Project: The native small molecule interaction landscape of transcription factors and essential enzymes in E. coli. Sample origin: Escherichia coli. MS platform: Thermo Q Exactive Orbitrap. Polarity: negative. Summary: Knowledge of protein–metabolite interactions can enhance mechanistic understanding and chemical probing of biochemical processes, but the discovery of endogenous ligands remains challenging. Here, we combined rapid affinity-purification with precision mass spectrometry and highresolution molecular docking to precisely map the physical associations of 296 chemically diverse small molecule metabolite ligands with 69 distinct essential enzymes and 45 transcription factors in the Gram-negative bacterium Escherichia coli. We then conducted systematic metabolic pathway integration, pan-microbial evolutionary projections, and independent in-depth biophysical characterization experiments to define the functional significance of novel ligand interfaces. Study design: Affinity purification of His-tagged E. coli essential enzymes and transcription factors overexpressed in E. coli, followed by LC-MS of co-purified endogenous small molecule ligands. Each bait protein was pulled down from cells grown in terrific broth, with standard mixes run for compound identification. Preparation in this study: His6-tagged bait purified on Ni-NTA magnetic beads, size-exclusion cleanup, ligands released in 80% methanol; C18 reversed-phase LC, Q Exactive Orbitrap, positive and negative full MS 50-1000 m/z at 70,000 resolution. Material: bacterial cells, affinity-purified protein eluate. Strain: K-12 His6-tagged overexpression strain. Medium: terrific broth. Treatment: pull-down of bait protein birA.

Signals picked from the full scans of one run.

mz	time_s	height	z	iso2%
230.945	424	3.3e4	-	-
150.055	424	2.7e4	-	-
401.218	424	2.6e4	-	-
295.228	424	2.6e4	-	-
132.899	425	1.0e5	-	-
115.919	425	8.0e4	-	-
305.124	425	4.4e4	-	-
116.893	425	4.2e4	-	-
172.060	425	4.1e4	-	-
132.867	425	3.9e4	-	-
303.108	425	3.4e4	-	-
231.050	425	3.4e4	-	-
169.069	425	3.2e4	-	-
180.066	425	3.1e4	-	-
150.956	425	3.1e4	-	-
389.181	425	2.9e4	-	-
285.171	425	2.9e4	-	-
195.029	425	2.8e4	-	-
429.213	425	2.7e4	-	-
212.092	425	2.7e4	-	-
369.155	425	2.4e4	-	-
369.301	426	7.2e4	-	-
239.201	426	3.7e4	-	-
261.098	426	3.7e4	-	-
297.098	426	2.9e4	-	-
297.170	426	2.9e4	-	-
283.228	426	2.7e4	-	-
283.137	427	7.2e4	-	-
371.316	427	6.6e4	-	-
258.818	427	2.8e4	-	-
199.115	428	5.0e4	-	-
341.197	428	3.3e4	-	-
269.176	428	2.4e4	-	-
257.066	430	3.3e4	-	-
182.045	430	3.2e4	-	-
303.018	430	2.9e4	-	-
143.914	430	2.7e4	-	-
427.233	430	2.4e4	-	-
156.012	431	4.7e4	-	-
189.076	431	4.2e4	-	-
247.082	431	4.1e4	-	-
207.087	431	3.3e4	-	-
454.051	431	3.0e4	-	-
245.030	432	6.0e4	-	-
357.174	432	3.0e4	-	-
235.134	432	2.4e4	-	-
316.779	433	6.3e4	-	-
212.834	433	6.0e4	-	-
175.115	433	5.4e4	-	-
365.233	433	5.4e4	-	-
311.150	433	4.2e4	-	-
225.076	433	4.1e4	-	-
219.142	433	3.7e4	-	-
309.153	433	3.3e4	-	-
123.080	433	3.0e4	-	-
255.160	434	3.3e4	-	-
187.115	434	3.1e4	-	-
171.019	434	3.0e4	-	-
452.232	436	9.8e4	-	-
349.130	436	8.4e4	-	-
445.258	436	8.3e4	-	-
500.199	436	7.6e4	-	-
657.210	436	6.4e4	-	-
405.065	436	5.7e4	-	-
409.332	436	5.5e4	-	-
283.191	436	5.2e4	-	-
234.157	436	4.5e4	-	-
193.086	436	4.2e4	-	-
137.096	436	3.5e4	-	-
299.186	436	3.4e4	-	-
194.988	436	2.8e4	-	-
673.419	437	1.1e5	1	-
466.247	437	8.0e4	-	-
409.259	437	7.7e4	-	-
135.080	437	4.3e4	-	-
701.415	437	4.3e4	-	-
173.099	437	4.0e4	-	-
149.951	437	3.2e4	-	-
226.006	438	4.4e4	-	-
177.055	438	4.2e4	-	-
166.993	438	3.8e4	-	-
399.202	438	3.4e4	-	-
362.744	438	3.3e4	-	-
175.075	439	1.2e5	-	-
205.086	439	8.8e4	-	-
453.285	439	8.6e4	-	-
137.891	439	8.6e4	-	-
323.169	439	7.7e4	-	-
413.181	439	3.7e4	-	-
209.081	439	3.7e4	-	-
497.311	442	1.1e5	-	-
467.373	442	7.4e4	-	-
298.246	442	3.2e4	-	-
541.338	443	1.2e5	-	-
411.093	443	7.6e4	-	-
229.965	443	4.5e4	-	-
230.945	443	3.8e4	-	-
237.113	443	3.0e4	-	-
325.129	444	3.9e4	-	-
197.154	444	3.3e4	-	-
411.347	445	6.7e4	-	-
243.018	445	5.3e4	-	-
385.186	445	5.0e4	-	-
230.986	445	4.6e4	-	-
373.045	445	4.1e4	-	-
361.187	445	3.8e4	-	-
369.155	445	3.4e4	-	-
271.155	445	3.0e4	-	-
375.024	446	6.0e4	-	-
169.016	446	5.7e4	-	-
241.976	446	4.9e4	-	-
157.032	446	4.6e4	-	-
205.071	446	4.4e4	-	-
189.131	446	4.2e4	-	-
403.233	446	3.4e4	-	-
285.243	446	3.2e4	-	-
127.896	448	7.0e4	-	-
214.832	448	6.8e4	-	-
192.910	448	5.5e4	-	-
297.046	448	4.9e4	-	-
196.902	448	4.5e4	-	-
391.197	448	4.4e4	-	-
284.974	448	4.2e4	-	-
372.808	448	4.2e4	-	-
401.181	448	3.7e4	-	-
110.974	448	3.6e4	-	-
149.951	448	3.3e4	-	-
245.139	448	3.0e4	-	-
385.223	449	4.2e4	-	-
155.946	449	4.0e4	-	-
343.230	449	3.8e4	-	-
397.186	449	3.7e4	-	-
289.093	449	3.4e4	-	-
183.138	450	4.2e4	-	-
731.477	451	1.2e5	1	-
708.455	451	7.2e4	-	-
223.133	451	6.5e4	-	-
409.166	451	6.1e4	-	-
468.244	451	5.9e4	-	-
499.149	451	5.5e4	-	-
673.357	451	5.3e4	-	-
149.096	451	3.9e4	-	-
311.974	452	7.3e4	-	-
177.091	452	5.0e4	-	-
159.102	452	4.2e4	-	-
365.175	452	4.1e4	-	-
355.140	452	3.3e4	-	-
401.327	452	3.2e4	-	-
180.065	454	3.2e4	-	-
297.279	455	7.5e4	-	-
181.035	455	4.2e4	-	-
194.045	455	4.2e4	-	-
145.013	455	3.3e4	-	-
125.899	456	1.1e5	-	-
133.065	456	9.8e4	-	-
459.202	456	8.0e4	-	-
164.060	456	6.3e4	-	-
341.251	456	4.8e4	-	-
196.061	456	3.8e4	-	-
166.992	456	3.1e4	-	-
241.180	458	3.7e4	-	-
423.260	458	3.5e4	-	-
196.884	458	3.2e4	-	-
439.379	460	1.1e5	-	-
470.261	460	9.6e4	-	-
297.046	460	4.8e4	-	-
225.149	460	3.2e4	-	-
136.039	461	4.5e4	-	-
391.197	461	3.7e4	-	-
209.081	461	3.2e4	-	-
341.180	462	4.9e4	-	-
125.899	463	1.2e5	-	-
509.420	463	6.1e4	-	-
247.173	463	4.1e4	-	-
203.146	464	4.1e4	-	-
216.095	464	3.3e4	-	-
253.056	466	9.3e4	-	-
137.096	466	3.4e4	-	-
247.009	467	6.8e4	-	-
147.029	468	3.9e4	-	-
125.899	469	1.2e5	-	-
353.215	469	8.7e4	-	-
361.186	469	6.0e4	-	-
551.176	469	5.0e4	-	-
399.238	469	4.2e4	-	-
119.034	469	3.9e4	-	-
335.171	470	8.8e4	-	-
219.087	470	7.5e4	-	-
247.082	470	7.1e4	-	-
200.055	470	7.1e4	-	-
405.213	470	6.4e4	-	-
305.124	470	6.3e4	-	-
216.087	470	5.5e4	-	-
174.954	470	5.1e4	-	-
498.256	470	5.0e4	-	-
417.212	470	4.9e4	-	-
170.045	470	4.8e4	-	-
471.260	470	4.6e4	-	-
401.181	470	4.1e4	-	-
163.039	470	3.8e4	-	-
167.037	472	6.9e4	-	-
196.061	472	3.8e4	-	-
242.066	472	3.3e4	-	-
240.058	473	1.0e5	-	-
241.056	473	7.8e4	-	-
227.055	473	4.4e4	-	-
136.990	473	4.4e4	-	-
158.045	473	4.1e4	-	-
211.060	473	4.0e4	-	-
111.019	473	3.9e4	-	-
173.117	473	3.9e4	-	-
230.945	474	5.3e4	-	-
169.016	474	4.7e4	-	-
214.071	474	3.7e4	-	-
169.122	478	4.1e4	-	-
130.086	478	3.5e4	-	-
493.425	480	5.8e4	-	-
235.133	480	5.2e4	-	-
431.228	480	4.5e4	-	-
231.050	480	4.4e4	-	-
135.080	480	3.9e4	-	-
269.175	480	3.5e4	-	-
224.027	481	8.2e4	-	-
345.246	481	7.1e4	-	-
202.071	481	5.3e4	-	-
162.055	481	4.3e4	-	-
209.081	481	4.0e4	-	-
225.149	481	3.5e4	-	-
405.250	482	1.2e5	-	-
481.426	482	1.1e5	-	-
244.997	482	9.5e4	-	-
317.037	482	7.2e4	-	-
225.025	482	6.9e4	-	-
447.206	482	6.6e4	-	-
244.119	482	5.9e4	-	-
293.124	482	5.2e4	-	-
407.229	482	5.2e4	-	-
363.202	482	5.0e4	-	-
174.076	482	5.0e4	-	-
138.055	482	4.6e4	-	-
130.058	482	4.5e4	-	-
271.227	482	4.5e4	-	-
449.043	482	4.1e4	-	-
196.884	482	3.9e4	-	-
119.034	482	3.8e4	-	-
125.899	483	9.3e4	-	-
389.076	483	6.7e4	-	-
170.118	483	6.1e4	-	-
265.263	483	5.6e4	-	-
339.326	483	5.2e4	-	-
264.160	483	5.0e4	-	-
283.058	483	4.5e4	-	-
182.045	483	4.4e4	-	-
385.223	483	4.4e4	-	-
495.442	487	6.2e4	-	-
243.159	487	5.6e4	-	-
551.467	488	7.4e4	-	-
475.178	488	5.1e4	-	-
220.146	489	9.1e4	-	-
132.867	489	7.5e4	-	-
125.899	489	7.4e4	-	-
226.072	489	6.4e4	-	-
232.924	489	5.5e4	-	-
261.098	489	5.2e4	-	-
172.060	489	4.8e4	-	-
327.108	489	4.0e4	-	-
673.445	489	3.9e4	-	-
235.170	491	1.2e5	-	-
191.107	492	6.5e4	-	-
167.033	492	5.2e4	-	-
373.045	494	1.2e5	-	-
216.095	494	4.5e4	-	-
385.223	495	6.0e4	-	-
275.204	497	5.6e4	-	-
158.045	497	4.7e4	-	-
443.242	498	6.7e4	-	-
215.128	498	5.1e4	-	-
138.055	498	4.8e4	-	-
341.251	499	7.6e4	-	-
401.254	500	1.0e5	-	-
523.473	500	9.8e4	-	-
445.261	500	6.0e4	-	-
274.137	500	5.9e4	-	-
144.054	500	5.5e4	-	-
339.181	500	5.4e4	-	-
450.223	501	6.9e4	-	-
257.066	501	6.1e4	-	-
311.223	501	5.8e4	-	-
170.045	501	5.6e4	-	-
535.472	502	1.0e5	-	-
151.075	502	8.3e4	-	-
353.160	502	6.7e4	-	-
341.288	502	6.2e4	-	-
237.113	502	6.0e4	-	-
189.076	502	6.0e4	-	-
375.166	505	7.0e4	-	-
431.228	505	6.5e4	-	-
371.065	506	7.7e4	-	-
271.154	506	6.9e4	-	-
415.197	506	5.2e4	-	-
355.340	507	1.1e5	-	-
369.155	507	7.7e4	-	-
397.186	507	5.8e4	-	-
138.055	508	6.7e4	-	-
138.018	508	6.5e4	-	-
200.056	511	8.0e4	-	-
179.070	511	6.1e4	-	-
165.018	512	1.1e5	-	-
303.236	512	1.0e5	-	-
161.912	512	7.9e4	-	-
371.207	512	7.7e4	-	-
328.276	512	7.4e4	-	-
178.843	512	7.2e4	-	-
247.009	512	7.1e4	-	-
341.124	512	6.9e4	-	-
285.171	512	6.2e4	-	-
339.145	513	7.8e4	-	-
216.087	513	7.7e4	-	-
195.102	513	7.7e4	-	-
463.327	513	7.7e4	-	-
226.071	513	7.3e4	-	-
130.991	514	8.5e4	-	-
231.123	514	7.5e4	-	-
385.150	514	6.2e4	-	-
358.278	515	1.0e5	-	-
173.956	515	8.9e4	-	-
359.298	515	8.2e4	-	-
499.251	515	7.9e4	-	-
403.234	515	7.8e4	-	-
172.097	515	7.0e4	-	-
196.061	515	7.0e4	-	-
470.260	517	1.0e5	-	-
417.286	519	8.7e4	-	-
180.066	519	6.9e4	-	-
261.098	519	6.9e4	-	-
231.050	519	6.5e4	-	-
281.103	519	6.3e4	-	-
392.236	520	1.1e5	-	-
415.233	520	1.0e5	-	-
315.181	520	9.0e4	-	-
257.066	520	7.7e4	-	-
355.176	521	1.2e5	-	-
401.291	521	1.1e5	-	-
525.219	521	1.0e5	-	-
261.134	521	1.0e5	-	-
421.281	521	9.7e4	-	-
325.165	521	8.6e4	-	-
244.119	521	7.3e4	-	-
246.106	521	7.0e4	-	-
330.255	522	1.1e5	-	-
795.570	522	9.6e4	-	-
151.987	522	9.1e4	-	-
529.267	523	9.5e4	-	-
226.007	523	7.4e4	-	-
415.197	523	7.3e4	-	-
131.070	523	7.1e4	-	-
325.129	525	7.9e4	-	-
210.076	526	8.8e4	-	-
203.092	527	1.2e5	-	-
243.051	527	9.1e4	-	-
170.995	528	1.0e5	-	-
165.018	528	9.8e4	-	-
212.092	528	7.6e4	-	-
467.250	529	1.1e5	-	-
244.118	529	1.1e5	-	-
168.019	529	1.0e5	-	-
311.114	529	1.0e5	-	-
299.186	529	1.0e5	-	-
369.191	529	9.5e4	-	-
556.303	529	9.5e4	-	-
461.258	529	9.5e4	-	-
399.202	529	9.0e4	-	-
212.998	529	8.8e4	-	-
431.228	529	8.2e4	-	-
199.133	530	1.1e5	-	-
174.076	530	1.0e5	-	-
229.144	530	9.4e4	-	-
613.289	530	9.1e4	-	-
341.124	530	9.0e4	-	-
151.042	530	8.2e4	-	-
118.013	530	7.8e4	-	-
361.186	530	7.5e4	-	-
392.291	532	1.1e5	-	-
152.985	532	1.1e5	-	-
172.060	532	1.0e5	-	-
275.150	532	9.3e4	-	-
482.304	532	8.3e4	-	-
230.986	532	7.8e4	-	-
402.006	533	1.0e5	-	-
127.002	534	8.8e4	-	-
154.050	534	8.3e4	-	-
178.993	535	1.1e5	-	-
131.070	535	9.3e4	-	-
189.076	537	8.8e4	-	-
283.191	539	1.0e5	-	-
301.093	539	9.8e4	-	-
141.091	539	9.5e4	-	-
243.051	539	9.0e4	-	-
261.134	541	1.2e5	-	-
355.140	541	1.1e5	-	-
